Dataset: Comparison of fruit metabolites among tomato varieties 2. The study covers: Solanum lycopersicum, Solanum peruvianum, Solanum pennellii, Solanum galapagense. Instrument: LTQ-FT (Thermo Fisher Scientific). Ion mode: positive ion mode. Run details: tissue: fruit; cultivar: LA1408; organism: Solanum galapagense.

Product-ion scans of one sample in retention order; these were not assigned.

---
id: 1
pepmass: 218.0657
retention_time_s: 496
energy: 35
mz: [200.1395, 154.0822, 190.1622, 172.1315, 176.2275, 136.0812, 181.9832, 121.1631, 183.1931, 162.1163, 130.0307, 148.1340, 155.1212, 188.1632, 108.9680, 134.1254, 191.2315, 103.8919]
ab: [100, 44, 38, 31, 18, 16, 14, 13, 8, 8, 8, 8, 7, 6, 5, 4, 4, 3]

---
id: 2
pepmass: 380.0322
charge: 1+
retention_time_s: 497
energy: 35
mz: [311.9494]
ab: [100]

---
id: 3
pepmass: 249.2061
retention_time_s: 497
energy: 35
mz: [173.0051, 115.0332, 117.0386, 175.0730, 231.1167, 101.0262, 193.0429, 133.0442, 203.1147, 189.1233, 190.9786, 221.0742]
ab: [100, 32, 13, 9, 8, 6, 3, 3, 2, 2, 1, 1]

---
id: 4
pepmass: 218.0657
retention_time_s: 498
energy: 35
mz: [200.1889, 154.1205, 172.1911, 190.0884, 176.1261, 182.0008, 196.9013, 129.1633, 201.1612, 157.0691, 136.1310, 177.1748, 134.1653, 162.1488, 132.1090, 155.9192, 144.1019, 183.1720]
ab: [100, 43, 22, 17, 14, 11, 11, 8, 7, 7, 5, 5, 5, 4, 4, 3, 3, 3]

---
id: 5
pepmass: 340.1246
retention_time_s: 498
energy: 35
mz: [322.0182, 175.0292, 189.0655, 287.0895, 157.1395, 171.0641, 323.0416, 269.0094, 303.3512]
ab: [100, 57, 34, 14, 10, 10, 3, 2, 1]

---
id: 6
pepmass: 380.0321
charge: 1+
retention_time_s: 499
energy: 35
mz: [311.8937]
ab: [100]

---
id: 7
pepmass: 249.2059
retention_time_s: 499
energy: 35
mz: [173.1175, 115.0008, 117.1485, 230.9374, 175.1792, 101.0351, 189.0951, 133.0558, 193.1092, 191.1374, 135.1704]
ab: [100, 40, 13, 10, 8, 7, 2, 2, 2, 2, 1]

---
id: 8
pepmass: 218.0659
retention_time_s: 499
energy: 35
mz: [200.1118, 189.9662, 172.1548, 154.1844, 201.1326, 158.2000, 209.1098, 173.0880, 176.9353, 174.1870, 111.1050, 147.1578, 136.0088, 133.9841, 161.1307, 168.0003, 201.8222, 96.8833]
ab: [100, 54, 53, 33, 19, 18, 16, 12, 10, 8, 8, 7, 6, 6, 6, 6, 6, 5]

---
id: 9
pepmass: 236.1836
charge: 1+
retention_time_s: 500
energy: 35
mz: [166.1136, 176.1179, 208.0895, 190.1730, 218.1937, 180.2147, 178.1826, 179.1199, 81.1121, 227.1415, 191.0795, 194.9102, 151.9607, 193.0870, 219.0746, 204.0047, 171.9662, 221.2283]
ab: [100, 26, 21, 11, 9, 7, 7, 5, 5, 4, 3, 2, 2, 2, 2, 2, 2, 2]

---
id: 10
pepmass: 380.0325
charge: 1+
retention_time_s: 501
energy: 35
mz: [311.9115]
ab: [100]

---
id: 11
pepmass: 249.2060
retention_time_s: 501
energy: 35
mz: [173.1120, 115.0394, 117.0910, 231.1612, 175.1485, 101.0229, 191.1433, 189.1347, 132.9223]
ab: [100, 33, 14, 8, 7, 5, 2, 2, 2]

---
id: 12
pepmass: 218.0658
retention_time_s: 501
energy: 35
mz: [200.1556, 172.2059, 154.2034, 190.1514, 201.0460, 174.1274, 173.2027, 182.0711, 195.0096, 118.1216, 113.1437, 177.0875, 156.0447, 126.1519, 176.0210, 129.8770, 122.0476, 134.0568]
ab: [100, 83, 41, 39, 28, 19, 19, 18, 14, 12, 10, 9, 9, 8, 6, 6, 5, 5]
